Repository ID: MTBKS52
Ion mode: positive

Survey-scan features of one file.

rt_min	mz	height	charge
0.73	202.975	8.4e1	-
0.73	555.857	5.6e1	-
0.73	215.919	5.0e1	-
0.74	112.008	2.8e2	-
0.76	351.823	2.8e2	-
0.78	542.735	5.0e2	-
0.78	274.878	3.9e2	-
0.78	526.763	3.3e2	-
0.78	442.799	3.0e2	-
0.78	528.761	1.6e2	-
0.78	190.916	1.4e2	-
0.78	510.787	1.3e2	-
0.78	276.876	1.2e2	-
0.78	358.839	1.2e2	-
0.78	512.787	5.7e1	-
0.79	544.736	2.7e2	-
0.79	294.852	1.0e2	-
0.79	290.849	2.6e3	-
0.79	206.885	1.5e3	-
0.79	122.925	9.5e2	-
0.79	292.851	8.5e2	-
0.79	460.774	2.3e2	-
0.79	124.926	1.8e2	-
0.79	618.682	1.0e2	-
0.80	774.583	6.2e1	-
0.81	112.898	5.4e2	-
0.81	208.977	4.1e2	-
0.82	204.872	2.0e2	-
0.83	185.036	4.3e2	-
0.83	105.114	7.8e1	-
0.84	104.102	5.9e2	-
0.84	174.897	1.3e2	-
0.84	134.048	6.3e1	-
0.85	186.021	1.7e2	-
0.85	258.111	1.3e2	-
0.85	310.834	7.1e1	-
0.85	305.140	6.1e1	-
0.85	148.060	5.4e2	-
0.85	130.049	4.3e2	-
0.85	102.056	1.3e2	-
0.86	215.022	1.8e2	-
0.87	147.078	2.8e2	-
0.87	219.031	1.9e2	-
0.87	252.978	6.7e1	-
0.87	203.054	5.6e1	-
0.88	249.041	6.1e1	-
0.89	455.122	4.1e2	-
0.90	138.055	3.0e2	-
0.91	263.019	4.3e2	-
0.91	116.070	3.4e2	-
0.91	490.183	3.3e2	-
0.92	543.130	7.6e2	-
0.92	335.068	4.3e2	-
0.92	276.123	2.6e2	-
0.92	343.127	2.3e2	-
0.92	489.198	2.0e2	-
0.92	127.040	1.9e2	-
0.92	161.094	1.3e2	-
0.92	145.051	1.3e2	-
0.92	123.057	1.1e2	-
0.92	289.095	7.8e1	-
0.92	1578.474	4.8e1	1
0.93	348.073	7.8e2	1
0.93	543.137	6.6e2	-
0.93	503.216	1.7e2	-
0.93	325.043	1.6e2	-
0.93	261.041	9.5e1	-
0.93	279.051	9.3e1	-
0.93	1066.331	9.0e1	-
0.93	265.023	5.5e1	-
0.93	136.065	4.8e1	-
0.94	381.067	3.3e3	-
0.94	382.085	8.4e2	-
0.94	383.084	6.5e2	1
0.94	365.108	6.4e2	-
0.94	723.200	4.9e2	1
0.94	707.219	1.6e2	-
0.94	366.116	1.2e2	-
0.94	643.168	6.7e1	-
0.94	739.161	6.1e1	-
0.94	738.156	6.1e1	-
0.94	134.048	5.0e1	-
0.94	613.166	4.9e1	-
0.95	460.207	3.0e2	1
0.95	1543.354	6.4e1	-
0.96	118.088	1.9e2	-
0.96	247.047	8.2e1	-
0.96	1201.242	5.7e1	-
0.96	859.123	8.9e1	1
0.96	185.010	5.1e1	-
0.97	517.014	1.4e2	1
0.98	242.993	3.4e2	-
0.98	623.067	7.9e1	-
0.99	104.108	1.7e2	-
0.99	277.037	1.5e2	-
1.01	859.133	6.4e1	-
1.13	148.063	6.0e1	-
1.15	365.110	8.0e1	-
1.22	363.002	6.0e1	-
1.24	365.112	5.2e1	-
